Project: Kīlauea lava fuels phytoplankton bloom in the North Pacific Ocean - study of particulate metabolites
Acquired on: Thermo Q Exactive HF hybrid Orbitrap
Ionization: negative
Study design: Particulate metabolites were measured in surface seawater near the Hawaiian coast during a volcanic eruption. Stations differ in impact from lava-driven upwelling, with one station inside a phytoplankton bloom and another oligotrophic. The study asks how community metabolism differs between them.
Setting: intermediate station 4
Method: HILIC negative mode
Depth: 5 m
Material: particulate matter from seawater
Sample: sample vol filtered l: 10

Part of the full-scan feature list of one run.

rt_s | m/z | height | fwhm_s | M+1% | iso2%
129 | 514.3253 | 1.0e5 | 9 | - | -
129 | 233.1545 | 8.8e4 | 14 | - | -
129 | 165.0401 | 7.0e4 | 6 | - | -
130 | 156.9958 | 1.1e5 | 14 | - | -
130 | 206.0463 | 9.3e4 | 5 | - | -
130 | 173.9569 | 8.9e4 | 26 | - | -
130 | 124.9904 | 8.0e4 | 22 | - | -
131 | 229.1556 | 1.5e5 | 9 | - | -
131 | 61.0083 | 1.2e5 | 23 | - | -
131 | 105.9349 | 4.8e4 | 6 | - | -
132 | 137.0235 | 3.5e5 | 5 | - | -
132 | 187.1334 | 3.2e5 | 6 | - | -
132 | 60.9792 | 7.9e4 | 7 | - | -
132 | 138.0188 | 3.0e5 | 7 | - | -
132 | 154.0866 | 2.9e5 | 9 | - | -
132 | 102.0549 | 9.5e4 | 31 | - | -
132 | 175.0970 | 6.5e4 | 7 | - | -
133 | 106.0399 | 3.3e5 | 7 | - | -
133 | 149.0600 | 1.3e5 | 7 | - | -
133 | 193.0502 | 7.6e4 | 7 | - | -
135 | 170.0816 | 1.9e5 | 5 | - | -
135 | 151.0393 | 1.4e5 | 7 | - | -
135 | 330.2037 | 1.1e5 | 7 | - | -
135 | 133.0649 | 8.9e4 | 10 | - | -
135 | 300.1931 | 8.0e4 | 5 | - | -
136 | 121.0285 | 3.2e5 | 8 | - | -
136 | 181.9912 | 2.1e5 | 4 | - | -
136 | 189.1128 | 1.8e5 | 4 | - | -
136 | 163.0758 | 1.7e5 | 10 | - | -
136 | 97.0284 | 1.4e5 | 7 | - | -
136 | 243.1239 | 1.1e5 | 6 | - | -
136 | 60.9741 | 1.1e5 | 29 | - | -
136 | 123.0804 | 8.2e4 | 5 | - | -
136 | 239.1131 | 6.6e4 | 31 | - | -
136 | 211.0615 | 6.0e4 | 9 | - | -
137 | 529.0578 | 3.6e5 | 4 | - | -
137 | 157.0863 | 2.9e5 | 5 | - | -
137 | 169.0864 | 2.2e5 | 5 | - | -
137 | 620.9940 | 2.0e5 | 4 | - | -
137 | 155.0707 | 1.8e5 | 5 | - | -
